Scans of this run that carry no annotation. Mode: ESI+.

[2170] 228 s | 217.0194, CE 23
[217.0195,1.00]
[155.0709,0.70]
[53.0821,0.35]

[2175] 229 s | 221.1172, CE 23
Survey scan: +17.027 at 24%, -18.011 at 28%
[221.1172,1.00]
[195.1776,0.05]
[193.1225,0.07]
[131.9767,0.06]
[90.9767,0.23]

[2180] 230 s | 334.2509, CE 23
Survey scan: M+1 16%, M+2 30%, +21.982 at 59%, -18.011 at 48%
[178.1325,0.93]
[63.0813,1.00]

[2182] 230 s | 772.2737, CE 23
[541.6913,0.76]
[404.0157,0.87]
[315.6975,0.89]
[221.0849,1.00]
[186.7906,0.85]
[91.0118,0.73]

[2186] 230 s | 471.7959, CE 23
[196.0291,0.89]
[167.1663,0.88]
[114.0895,1.00]
[108.9315,0.90]
[64.8818,0.79]
[54.0844,0.95]

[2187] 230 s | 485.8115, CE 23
[315.6523,0.89]
[256.9969,1.00]
[227.5325,0.89]
[163.2553,0.88]
[119.4134,0.87]
[101.9078,0.83]
[97.7857,0.74]
[74.2038,0.82]
[61.2779,0.84]
[53.4854,0.77]
[53.1309,0.83]

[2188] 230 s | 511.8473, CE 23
[336.7088,0.71]
[322.3515,0.74]
[254.8894,0.68]
[234.1927,0.73]
[220.1497,0.69]
[202.0655,1.00]
[119.1004,0.77]
[60.9221,0.69]

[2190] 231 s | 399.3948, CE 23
[364.0070,0.64]
[299.1618,1.00]
[199.0733,0.88]
[114.8964,0.55]
[53.0222,0.69]

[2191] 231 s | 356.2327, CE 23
[356.2330,0.19]
[330.9785,0.06]
[320.2559,1.00]
[286.0089,0.11]
[117.9145,0.06]

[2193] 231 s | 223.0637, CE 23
[223.0636,1.00]
[138.1527,0.11]
[130.1558,0.10]
[91.0505,0.10]
[50.0102,0.12]

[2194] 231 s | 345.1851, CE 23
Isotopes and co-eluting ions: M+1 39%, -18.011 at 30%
[179.8130,0.82]
[165.8848,0.85]
[139.1311,0.77]
[127.4802,0.91]
[101.3578,0.82]
[63.4807,0.79]
[58.3401,1.00]
[57.2863,0.90]
[51.5341,0.94]

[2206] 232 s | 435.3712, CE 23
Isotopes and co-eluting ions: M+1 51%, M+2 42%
[281.1401,1.00]
[229.8606,0.87]
[154.0835,0.82]
[151.8607,0.85]
[122.0718,0.92]
[84.0261,1.00]

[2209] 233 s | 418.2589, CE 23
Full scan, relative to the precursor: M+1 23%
[406.1248,0.92]
[363.3743,0.88]
[282.9073,1.00]
[206.9101,0.90]
[167.8028,0.92]
[124.0021,0.95]
[54.9812,0.92]
[52.9096,0.83]

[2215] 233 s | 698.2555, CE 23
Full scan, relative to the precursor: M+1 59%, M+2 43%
[364.0739,0.43]
[295.1033,1.00]
[221.0837,0.72]
[80.9480,0.47]

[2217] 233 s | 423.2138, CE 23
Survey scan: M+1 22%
[423.2139,1.00]
[368.6889,0.08]
[278.2720,0.07]
[240.7684,0.07]
[238.2756,0.08]
[178.8657,0.08]
[161.1313,0.07]
[103.0044,0.08]
[83.0697,0.08]

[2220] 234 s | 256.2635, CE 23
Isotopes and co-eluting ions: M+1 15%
[256.2634,1.00]

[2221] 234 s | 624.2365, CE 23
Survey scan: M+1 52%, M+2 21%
[615.2195,0.72]
[576.6862,0.83]
[295.1039,1.00]
[288.2505,0.63]
[237.1431,0.68]
[175.8162,0.62]

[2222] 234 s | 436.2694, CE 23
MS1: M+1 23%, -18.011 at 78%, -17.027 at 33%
[389.9298,1.00]
[163.9096,0.88]
[151.9902,0.84]
[134.1236,0.77]
[128.9682,0.81]
[65.9826,0.88]

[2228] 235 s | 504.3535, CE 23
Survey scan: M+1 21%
[416.0356,0.80]
[300.0611,0.75]
[299.0620,0.69]
[202.0889,1.00]
[181.0498,0.47]
[167.0557,0.69]
[66.0283,0.61]

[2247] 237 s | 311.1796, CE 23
[228.8993,0.86]
[159.9845,1.00]
[77.1003,0.81]
[65.9551,0.78]

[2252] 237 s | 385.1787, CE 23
[385.1782,1.00]
[174.1077,0.10]
[106.0514,0.09]
[61.0583,0.07]
[56.9378,0.08]

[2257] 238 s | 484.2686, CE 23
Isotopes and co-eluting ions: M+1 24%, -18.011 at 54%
[484.2743,1.00]
[381.3234,0.38]
[369.4504,0.35]
[231.7903,0.40]
[195.7966,0.34]
[136.0038,0.34]
[130.8673,0.34]

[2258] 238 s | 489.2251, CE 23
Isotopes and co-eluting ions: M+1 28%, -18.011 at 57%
[489.2248,1.00]
[453.9661,0.06]
[218.7443,0.05]
[202.0656,0.10]
[73.0467,0.06]

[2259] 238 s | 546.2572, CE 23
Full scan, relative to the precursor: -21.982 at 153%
[546.2562,1.00]
[267.3350,0.03]
[260.2740,0.04]
[231.1352,0.04]
[207.9980,0.07]
[201.0696,0.04]
[188.9305,0.04]
[184.0733,0.07]
[171.0733,0.03]
[155.9990,0.04]
[152.9030,0.03]
[128.9514,0.04]
[78.9177,0.04]
[75.0245,0.03]
[66.8983,0.04]
[59.9443,0.03]

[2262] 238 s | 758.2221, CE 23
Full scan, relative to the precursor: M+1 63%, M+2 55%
[758.2257,0.06]
[622.8564,0.05]
[585.0428,0.05]
[503.1070,0.50]
[429.0883,0.59]
[415.0364,0.57]
[405.7728,0.05]
[359.0283,0.42]
[355.0699,0.37]
[341.0186,0.14]
[313.1129,0.05]
[299.0818,0.07]
[299.0616,1.00]
[295.1032,0.09]
[286.1468,0.05]
[281.0510,0.36]
[239.0948,0.26]
[225.0434,0.07]
[221.0849,0.14]
[215.1247,0.05]
[167.0556,0.12]
[149.0449,0.09]

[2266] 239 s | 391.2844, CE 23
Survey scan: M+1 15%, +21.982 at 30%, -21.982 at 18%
[287.2396,0.88]
[279.7431,0.97]
[246.7408,0.84]
[144.8360,0.93]
[121.1008,0.97]
[88.9780,1.00]

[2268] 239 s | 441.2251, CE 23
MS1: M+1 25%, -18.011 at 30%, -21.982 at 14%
[441.2245,1.00]
[223.0562,0.04]
[150.9947,0.03]
[123.0981,0.03]
[51.0034,0.03]

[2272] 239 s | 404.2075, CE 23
[396.7111,0.98]
[376.0739,0.90]
[232.1503,0.89]
[231.2453,0.84]
[146.9128,1.00]
[109.0243,0.85]
[63.0148,0.84]

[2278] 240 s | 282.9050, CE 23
[234.2647,1.00]
[77.0950,0.93]
[63.0926,0.90]
[54.0684,0.99]
[53.9270,0.87]

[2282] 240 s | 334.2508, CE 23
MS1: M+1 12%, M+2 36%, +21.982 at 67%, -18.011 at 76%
[221.2736,0.91]
[114.4652,1.00]
[101.3789,0.93]
[92.4276,1.00]
[67.8492,0.95]
[62.7696,0.89]
[54.4266,0.93]

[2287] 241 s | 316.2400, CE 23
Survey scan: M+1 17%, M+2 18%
[263.2375,0.18]
[255.2323,1.00]
[245.2267,0.16]
[138.0150,0.14]

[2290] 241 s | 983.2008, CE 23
[983.2007,1.00]
[879.0145,0.05]
[731.3732,0.04]
[612.3450,0.04]
[605.7314,0.04]
[530.3806,0.04]
[524.6779,0.03]
[203.0969,0.03]

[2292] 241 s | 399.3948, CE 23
[345.8181,0.87]
[288.8751,0.99]
[264.9969,0.90]
[245.7689,0.94]
[240.8043,0.86]
[173.9521,1.00]
[104.9842,0.84]
[87.0166,1.00]

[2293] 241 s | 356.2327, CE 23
[356.2323,0.22]
[320.2557,1.00]
[286.0095,0.10]
[232.8971,0.08]
[210.2384,0.09]
[134.9993,0.08]
[74.0498,0.07]

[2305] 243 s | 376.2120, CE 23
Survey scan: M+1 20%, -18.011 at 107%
[376.2155,1.00]
[247.9891,0.85]
[93.9965,0.72]
[83.9891,0.66]
[81.0444,0.61]

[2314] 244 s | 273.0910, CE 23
[273.0910,1.00]
[268.1810,0.08]

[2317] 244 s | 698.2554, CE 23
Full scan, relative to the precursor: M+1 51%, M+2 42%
[691.1605,0.51]
[649.7473,0.48]
[568.5266,0.50]
[550.6548,0.43]
[438.2592,0.49]
[369.1225,0.95]
[295.1029,1.00]
[239.0961,0.73]
[221.0845,0.78]
[149.1318,0.46]
[132.0145,0.54]
[75.9939,0.44]

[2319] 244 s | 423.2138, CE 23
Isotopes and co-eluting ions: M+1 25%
[423.2143,1.00]
[372.3705,0.05]
[279.9407,0.05]
[245.7260,0.05]
[242.2234,0.05]
[232.8773,0.05]
[232.8627,0.04]
[127.0904,0.06]
[90.1013,0.05]
[73.9898,0.05]
[50.0640,0.05]

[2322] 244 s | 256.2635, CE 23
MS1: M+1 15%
[256.2633,1.00]

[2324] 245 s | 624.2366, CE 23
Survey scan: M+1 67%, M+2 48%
[612.4197,0.78]
[369.1255,0.80]
[300.9097,0.87]
[295.1030,0.93]
[273.1406,0.78]
[221.0836,0.81]
[184.0368,1.00]
[122.8453,0.92]
[98.9861,0.71]

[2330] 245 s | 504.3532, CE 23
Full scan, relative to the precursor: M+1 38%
[487.7634,0.44]
[428.7500,0.57]
[416.0382,1.00]
[384.0532,0.41]
[376.1017,0.52]
[368.9679,0.44]
[363.2788,0.62]
[300.0611,0.84]
[299.0615,0.65]
[83.9896,0.52]

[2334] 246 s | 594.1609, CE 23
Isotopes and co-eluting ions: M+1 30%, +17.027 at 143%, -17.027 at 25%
[577.1311,1.00]
[563.1905,0.42]
[247.0287,0.45]
[184.0740,0.96]
[178.1952,0.48]
[137.8883,0.36]
[116.1011,0.38]
[103.0701,0.37]

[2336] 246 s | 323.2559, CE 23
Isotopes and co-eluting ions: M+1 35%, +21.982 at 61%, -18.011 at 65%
[323.2557,1.00]
[277.8487,0.09]
[267.0805,0.09]
[221.8578,0.09]
[202.0657,0.17]
[154.9125,0.09]
[142.0129,0.11]
[93.9786,0.10]
[76.9764,0.10]

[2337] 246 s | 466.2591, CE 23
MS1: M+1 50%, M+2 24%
[396.4691,0.73]
[374.8154,0.74]
[370.7693,0.70]
[347.0184,1.00]
[264.9835,0.81]
[234.2496,0.82]
[223.2490,0.75]
[114.9550,0.81]
[108.9647,0.77]
[53.0028,0.80]
[50.9199,0.77]

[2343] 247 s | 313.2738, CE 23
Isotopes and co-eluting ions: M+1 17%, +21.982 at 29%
[313.2736,1.00]
[215.0771,0.14]
[113.0787,0.15]

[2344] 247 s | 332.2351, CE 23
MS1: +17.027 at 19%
[152.3205,1.00]
[150.7288,0.79]
[133.3179,0.77]
[126.7253,0.81]
[99.3102,0.78]
[99.2992,0.88]
[78.4651,0.72]
[67.3581,0.95]
[67.3101,0.90]
[66.5254,0.74]
[59.0595,0.76]

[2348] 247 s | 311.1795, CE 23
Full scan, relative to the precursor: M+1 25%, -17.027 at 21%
[311.1818,1.00]
[300.1446,0.79]
[280.8708,0.71]
[90.1258,0.74]

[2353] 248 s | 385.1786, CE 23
[385.1783,1.00]
[350.1178,0.06]
[314.8866,0.06]
[79.0545,0.06]
[67.0542,0.07]
[64.8917,0.05]
[50.0567,0.05]

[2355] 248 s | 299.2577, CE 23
[278.0541,0.59]
[225.1272,1.00]
[137.1346,0.59]
[137.1103,0.57]
[85.9063,0.54]

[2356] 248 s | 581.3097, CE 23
[460.2640,0.45]
[429.8792,0.41]
[339.2904,1.00]
[155.0104,0.63]
[135.0470,0.45]
[103.1001,0.50]

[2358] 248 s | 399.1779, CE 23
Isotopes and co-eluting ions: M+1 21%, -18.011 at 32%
[399.1778,1.00]
[199.0728,0.03]
[105.9801,0.02]
[92.9583,0.02]
[86.8902,0.02]
[70.0654,0.02]

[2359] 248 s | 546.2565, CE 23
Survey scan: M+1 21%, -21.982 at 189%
[546.2561,1.00]
[485.2047,0.02]
[465.5013,0.02]
[403.2328,0.03]
[184.0733,0.08]
[166.9169,0.02]
[148.1779,0.02]
[104.0508,0.02]

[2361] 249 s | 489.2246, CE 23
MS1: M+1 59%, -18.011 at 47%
[489.2252,1.00]
[482.7151,0.05]
[454.2909,0.04]
[418.9964,0.05]
[171.1493,0.09]
[167.7987,0.04]
[67.9876,0.04]

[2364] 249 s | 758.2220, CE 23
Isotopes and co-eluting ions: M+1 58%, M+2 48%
[758.2255,0.12]
[503.1064,0.56]
[467.0169,0.04]
[429.5044,0.04]
[429.0886,0.61]
[415.0363,0.35]
[359.0279,0.34]
[355.0706,0.42]
[341.0185,0.08]
[299.0617,1.00]
[295.1029,0.07]
[281.0518,0.28]
[239.0956,0.16]
[225.0428,0.07]
[221.0842,0.09]
[167.0556,0.08]
[159.0866,0.04]
[149.0450,0.09]
[134.1403,0.04]
[107.9666,0.04]
[94.0745,0.05]
[88.9790,0.04]

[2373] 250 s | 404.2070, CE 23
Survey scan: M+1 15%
[235.2017,0.99]
[113.0574,1.00]
[61.0156,0.99]
[50.9459,0.83]

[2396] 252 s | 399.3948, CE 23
[355.3863,0.85]
[170.9044,0.98]
[117.8688,1.00]

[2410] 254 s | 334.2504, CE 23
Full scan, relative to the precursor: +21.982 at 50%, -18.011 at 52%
[244.8622,0.60]
[202.0658,1.00]
[192.2018,0.50]
[186.2348,0.52]
[164.8486,0.55]
[143.0208,0.61]
[123.1227,0.54]
[105.9113,0.56]
[104.9037,0.52]

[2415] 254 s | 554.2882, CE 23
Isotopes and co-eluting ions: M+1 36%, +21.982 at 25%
[475.8284,0.12]
[446.2732,0.10]
[413.2688,1.00]
[348.3836,0.11]
[291.3480,0.12]
[157.1436,0.10]
[110.1297,0.11]
[90.0742,0.11]
[80.9688,0.13]

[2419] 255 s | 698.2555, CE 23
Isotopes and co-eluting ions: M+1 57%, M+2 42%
[597.9161,0.39]
[546.9709,0.41]
[498.4796,0.39]
[369.1236,0.47]
[295.1037,1.00]
[250.8651,0.37]
[239.0948,0.62]
[221.0840,0.57]
[210.8559,0.43]
[194.8934,0.38]
[120.9930,0.39]

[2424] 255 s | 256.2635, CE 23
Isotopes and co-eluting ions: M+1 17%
[256.2632,1.00]

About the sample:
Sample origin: Homo sapiens
MS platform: Thermo Orbitrap Exploris 240
Study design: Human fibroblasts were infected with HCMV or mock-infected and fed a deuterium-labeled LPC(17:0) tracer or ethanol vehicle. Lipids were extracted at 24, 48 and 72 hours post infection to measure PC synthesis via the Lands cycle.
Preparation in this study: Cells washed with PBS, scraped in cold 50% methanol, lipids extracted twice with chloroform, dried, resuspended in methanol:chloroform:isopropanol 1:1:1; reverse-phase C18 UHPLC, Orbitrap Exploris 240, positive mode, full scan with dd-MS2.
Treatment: HCMV infection (TB40/E-GFP)
Material: cultured fibroblast cells
Time: 48 hours post infection
Strain: HFF-hTERT fibroblasts
Title: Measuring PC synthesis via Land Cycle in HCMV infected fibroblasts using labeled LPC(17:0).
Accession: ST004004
